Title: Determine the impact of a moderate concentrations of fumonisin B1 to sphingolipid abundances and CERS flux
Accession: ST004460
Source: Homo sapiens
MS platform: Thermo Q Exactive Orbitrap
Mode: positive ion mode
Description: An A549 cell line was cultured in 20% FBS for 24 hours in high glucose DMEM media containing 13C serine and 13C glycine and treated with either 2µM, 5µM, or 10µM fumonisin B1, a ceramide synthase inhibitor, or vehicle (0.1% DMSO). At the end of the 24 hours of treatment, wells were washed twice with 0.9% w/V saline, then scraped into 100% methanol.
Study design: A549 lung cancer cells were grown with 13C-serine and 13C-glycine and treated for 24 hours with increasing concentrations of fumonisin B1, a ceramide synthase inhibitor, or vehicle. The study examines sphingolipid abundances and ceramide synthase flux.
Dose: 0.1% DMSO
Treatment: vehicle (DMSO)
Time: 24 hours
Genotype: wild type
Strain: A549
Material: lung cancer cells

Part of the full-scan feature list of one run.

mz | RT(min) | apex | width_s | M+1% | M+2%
790.633 | 12.97 | 1.0e7 | 6 | 48 | 15
813.686 | 12.98 | 2.0e8 | 6 | 60 | 83
822.741 | 12.98 | 4.1e7 | 7 | 53 | 14
844.723 | 12.98 | 4.5e6 | 7 | 52 | 14
756.591 | 12.98 | 2.5e6 | 12 | - | -
835.667 | 12.99 | 2.1e7 | 8 | 61 | 83
848.653 | 12.99 | 2.3e6 | 7 | 61 | -
609.631 | 13.02 | 2.6e7 | 5 | 42 | 10
627.642 | 13.02 | 1.6e7 | 5 | 41 | 9
551.504 | 13.04 | 7.3e6 | 5 | 38 | 8
649.624 | 13.04 | 6.3e6 | 5 | 40 | 9
586.541 | 13.04 | 5.9e6 | 5 | 37 | 8
591.497 | 13.05 | 2.4e6 | 5 | 38 | 9
774.602 | 13.07 | 4.7e6 | 7 | 48 | 40
824.653 | 13.09 | 2.9e6 | 7 | 50 | 15
816.649 | 13.10 | 2.3e7 | 8 | 51 | 14
838.631 | 13.10 | 3.4e6 | 8 | 51 | 10
899.790 | 13.13 | 2.4e6 | 24 | 33 | -
898.787 | 13.15 | 4.2e6 | 23 | - | -
839.702 | 13.15 | 3.2e6 | 7 | - | -
800.618 | 13.16 | 2.3e6 | 9 | - | -
841.708 | 13.17 | 2.4e6 | 8 | 44 | -
612.557 | 13.18 | 1.3e7 | 6 | 42 | 8
617.512 | 13.18 | 7.6e6 | 6 | 42 | 8
339.290 | 13.18 | 2.3e6 | 6 | 23 | -
577.520 | 13.19 | 1.3e7 | 6 | 40 | 8
789.686 | 13.21 | 5.2e6 | 7 | 55 | 96
842.664 | 13.21 | 1.4e7 | 8 | 55 | 14
782.607 | 13.24 | 3.0e6 | 7 | 49 | 17
801.686 | 13.27 | 1.4e7 | 7 | 55 | 77
817.708 | 13.27 | 1.2e7 | 7 | 45 | 10
823.667 | 13.27 | 2.1e6 | 7 | 47 | 73
655.604 | 13.29 | 2.2e7 | 5 | 46 | 10
831.698 | 13.29 | 1.7e7 | 7 | 45 | 62
660.559 | 13.29 | 9.2e6 | 6 | 43 | -
810.683 | 13.30 | 1.2e7 | 5 | 65 | 90
638.576 | 13.30 | 1.1e7 | 6 | 35 | 8
620.567 | 13.30 | 5.9e6 | 5 | 41 | 9
648.630 | 13.30 | 3.6e6 | 5 | 50 | 91
828.694 | 13.31 | 1.8e7 | 5 | 59 | 90
850.674 | 13.31 | 7.1e6 | 7 | 56 | 91
948.803 | 13.33 | 5.7e6 | 28 | 67 | 24
827.701 | 13.33 | 4.3e6 | 7 | - | -
832.242 | 13.34 | 1.2e7 | 5 | 79 | 62
603.535 | 13.34 | 3.4e6 | 7 | 37 | 8
892.681 | 13.38 | 2.9e6 | 8 | 53 | -
841.803 | 13.43 | 2.3e7 | 16 | 56 | 17
369.352 | 13.43 | 4.5e6 | 17 | - | -
868.680 | 13.43 | 4.5e6 | 13 | 50 | -
846.758 | 13.43 | 3.1e6 | 14 | 50 | -
568.536 | 13.43 | 2.2e6 | 17 | 35 | 9
758.607 | 13.44 | 3.0e6 | 8 | 45 | 13
593.599 | 13.48 | 9.9e6 | 5 | 40 | 7
836.687 | 13.51 | 3.3e6 | 5 | - | -
814.706 | 13.52 | 5.8e6 | 5 | - | -
796.694 | 13.52 | 2.6e6 | 5 | 43 | 12
834.681 | 13.52 | 2.6e6 | 5 | 60 | -
794.688 | 13.52 | 2.1e6 | 5 | 54 | -
812.699 | 13.53 | 4.2e6 | 6 | 60 | -
631.604 | 13.54 | 2.8e7 | 5 | 42 | 9
636.559 | 13.54 | 1.5e7 | 5 | 39 | -
344.321 | 13.54 | 5.5e6 | 5 | 22 | -
332.321 | 13.54 | 5.4e6 | 5 | 22 | 2
596.567 | 13.55 | 2.3e7 | 5 | 44 | 8
874.787 | 13.55 | 4.4e6 | 53 | 60 | -
681.619 | 13.55 | 1.2e7 | 5 | 45 | 10
686.575 | 13.55 | 5.3e6 | 5 | 44 | 11
664.593 | 13.55 | 5.3e6 | 5 | 43 | 11
508.546 | 13.55 | 3.5e6 | 5 | 30 | 6
894.696 | 13.58 | 2.1e6 | 9 | 56 | -
802.670 | 13.59 | 3.5e6 | 7 | 51 | 12
787.746 | 13.60 | 3.6e6 | 11 | - | -
790.695 | 13.62 | 3.0e6 | 11 | 58 | 21
815.701 | 13.62 | 9.7e7 | 7 | 58 | 93
837.683 | 13.62 | 1.6e7 | 7 | 59 | 95
840.692 | 13.62 | 6.9e6 | 7 | 22 | -
540.504 | 13.62 | 2.9e6 | 11 | 32 | 9
785.740 | 13.63 | 2.5e7 | 12 | 53 | -
841.716 | 13.70 | 7.5e6 | 8 | 62 | 96
637.663 | 13.71 | 4.2e7 | 5 | 45 | 10
655.673 | 13.71 | 2.8e7 | 6 | 45 | 10
636.657 | 13.71 | 3.2e6 | 5 | - | -
619.652 | 13.71 | 2.1e6 | 5 | 42 | 12
677.655 | 13.72 | 1.5e7 | 6 | 42 | 10
654.667 | 13.72 | 2.2e6 | 5 | - | -
672.618 | 13.74 | 2.8e6 | 6 | 39 | 8
632.626 | 13.75 | 7.0e6 | 5 | 43 | 9
630.619 | 13.75 | 5.4e6 | 6 | 61 | -
650.636 | 13.75 | 4.8e6 | 5 | 39 | 9
648.630 | 13.75 | 3.4e6 | 6 | 60 | -
614.573 | 13.77 | 5.7e6 | 5 | 41 | 9
579.536 | 13.78 | 6.9e6 | 6 | 38 | 7
619.528 | 13.78 | 4.1e6 | 6 | 39 | 8
844.680 | 13.81 | 7.5e6 | 11 | 52 | 12
906.261 | 13.90 | 6.5e6 | 5 | 85 | 76
870.697 | 13.94 | 1.0e7 | 10 | 53 | 15
640.589 | 13.95 | 5.3e6 | 6 | 40 | 9
605.552 | 13.95 | 4.1e6 | 6 | 40 | 8
645.544 | 13.95 | 3.3e6 | 7 | 44 | 9
819.724 | 13.96 | 3.3e6 | 8 | 41 | 11
924.804 | 13.97 | 7.6e6 | 23 | 63 | 19
648.630 | 14.02 | 3.5e6 | 6 | 59 | -
668.647 | 14.02 | 2.3e6 | 5 | 40 | 6
650.637 | 14.03 | 5.6e6 | 5 | 39 | 5
690.629 | 14.03 | 2.2e6 | 5 | 38 | 8
896.712 | 14.06 | 2.4e6 | 17 | 53 | 15
831.724 | 14.06 | 2.3e6 | 8 | 47 | -
829.717 | 14.07 | 2.2e6 | 9 | - | -
376.396 | 14.10 | 3.5e6 | 17 | 28 | 4
675.679 | 14.13 | 2.4e6 | 17 | 46 | 11
920.713 | 14.16 | 2.5e6 | 9 | 57 | 19
668.635 | 14.26 | 6.3e6 | 19 | 50 | 12
369.352 | 14.27 | 8.0e6 | 20 | 31 | -
673.591 | 14.27 | 4.6e6 | 20 | 48 | 11
536.577 | 14.40 | 2.9e6 | 6 | 37 | 7
1351.375 | 14.47 | 2.9e6 | 10 | 108 | 77
1350.375 | 14.47 | 2.1e6 | 11 | - | -
652.652 | 14.50 | 1.1e7 | 6 | 39 | 9
674.634 | 14.50 | 6.7e6 | 6 | 42 | 9
634.641 | 14.51 | 1.5e7 | 6 | 42 | 9
632.635 | 14.51 | 8.9e6 | 6 | 64 | -
650.645 | 14.51 | 6.0e6 | 6 | 67 | -
672.627 | 14.51 | 3.7e6 | 6 | 66 | -
845.739 | 14.51 | 2.5e6 | 8 | 42 | 12
843.732 | 14.51 | 2.2e6 | 8 | 67 | -
1390.977 | 14.51 | 2.9e6 | 7 | 83 | 37
980.279 | 14.53 | 3.9e6 | 6 | 91 | 79
846.696 | 14.55 | 2.2e6 | 10 | 60 | 18
832.671 | 14.60 | 2.3e6 | 7 | 42 | 13
565.604 | 14.65 | 6.1e6 | 5 | 39 | 8
867.818 | 14.65 | 1.7e7 | 16 | 58 | 17
872.773 | 14.65 | 2.6e6 | 15 | 58 | -
872.711 | 14.71 | 6.1e6 | 15 | 53 | 15
1416.993 | 14.74 | 3.4e6 | 8 | 87 | 41
647.459 | 14.79 | 4.4e6 | 6 | 46 | 10
898.727 | 14.80 | 5.9e6 | 11 | 54 | 18
880.719 | 14.93 | 4.5e6 | 10 | 64 | 21
824.771 | 14.94 | 7.6e6 | 16 | 58 | 16
1443.009 | 14.99 | 2.2e6 | 8 | 90 | 42
868.740 | 15.09 | 3.1e6 | 12 | 61 | 18
794.724 | 15.09 | 2.3e6 | 17 | 54 | 15
893.834 | 15.20 | 1.4e7 | 16 | 59 | 19
1054.298 | 15.26 | 2.7e6 | 6 | 100 | 82
1419.009 | 15.27 | 7.4e6 | 10 | 89 | -
1423.963 | 15.29 | 3.5e6 | 10 | 88 | 38
1421.015 | 15.30 | 2.9e6 | 11 | 32 | 8
950.818 | 15.47 | 4.6e6 | 25 | 69 | 23
1445.024 | 15.53 | 8.2e6 | 10 | 86 | 40
1449.979 | 15.53 | 3.7e6 | 10 | 84 | 40
874.727 | 15.59 | 2.5e6 | 12 | 54 | 17
894.756 | 15.60 | 7.5e6 | 14 | 64 | 20
968.771 | 15.60 | 2.9e6 | 10 | 70 | 25
820.740 | 15.60 | 2.7e6 | 33 | 51 | 16
900.743 | 15.79 | 3.8e6 | 13 | 64 | -
850.787 | 15.81 | 2.1e7 | 23 | 61 | 18
855.742 | 15.81 | 3.0e6 | 23 | 56 | 17
924.803 | 15.81 | 4.9e6 | 17 | 65 | -
1471.040 | 15.82 | 3.1e6 | 11 | 90 | 42
1421.025 | 16.00 | 2.9e6 | 9 | 85 | 39
994.787 | 16.12 | 2.7e6 | 11 | 72 | 26
920.771 | 16.15 | 4.5e6 | 32 | 64 | 22
1129.318 | 16.15 | 2.4e6 | 6 | 108 | 63
1128.317 | 16.15 | 2.1e6 | 6 | - | -
369.352 | 16.20 | 7.4e6 | 13 | 28 | 3
714.619 | 16.21 | 1.3e7 | 12 | 54 | 15
719.574 | 16.21 | 3.9e6 | 13 | 54 | -
1447.039 | 16.28 | 6.9e6 | 13 | 85 | 43
976.834 | 16.28 | 2.1e6 | 32 | 66 | -
1451.994 | 16.29 | 3.3e6 | 13 | 86 | 39
813.771 | 16.33 | 3.1e7 | 12 | 55 | 16
540.504 | 16.33 | 3.2e6 | 10 | 38 | -
818.726 | 16.34 | 4.3e6 | 11 | 55 | -
919.849 | 16.42 | 8.3e6 | 19 | 64 | -
1474.059 | 16.53 | 3.1e6 | 12 | 46 | 17
1473.055 | 16.56 | 3.4e6 | 12 | - | -
970.787 | 16.56 | 3.1e6 | 15 | - | -
1425.394 | 16.56 | 2.1e6 | 12 | - | -
971.790 | 16.59 | 2.1e6 | 15 | - | -
647.647 | 16.62 | 2.4e6 | 12 | 48 | 11
896.771 | 16.63 | 3.0e6 | 18 | 62 | -
1426.393 | 16.63 | 2.2e6 | 13 | - | -
376.396 | 16.63 | 3.8e6 | 13 | 29 | 4
652.602 | 16.63 | 2.1e6 | 12 | 48 | -
927.821 | 16.64 | 2.2e6 | 26 | - | -
878.809 | 16.66 | 3.5e6 | 29 | - | -
876.802 | 16.70 | 1.9e7 | 29 | 61 | -
950.818 | 16.70 | 5.5e6 | 20 | 72 | 25
926.818 | 16.70 | 3.5e6 | 26 | - | -
881.758 | 16.70 | 2.7e6 | 29 | - | -
640.603 | 16.77 | 2.4e6 | 14 | 44 | 10
645.559 | 16.77 | 2.3e6 | 14 | 48 | 12
369.352 | 16.85 | 5.4e6 | 21 | - | -
1423.040 | 16.90 | 2.4e6 | 9 | 87 | 43
690.619 | 16.91 | 3.6e6 | 13 | 50 | -
882.735 | 17.14 | 4.3e6 | 8 | 70 | 22
796.740 | 17.38 | 3.3e6 | 14 | 57 | -
902.819 | 17.45 | 3.9e6 | 25 | - | -
903.822 | 17.48 | 2.3e6 | 25 | - | -
716.635 | 17.55 | 2.4e6 | 14 | 53 | -
731.693 | 17.63 | 6.8e6 | 10 | 48 | 12
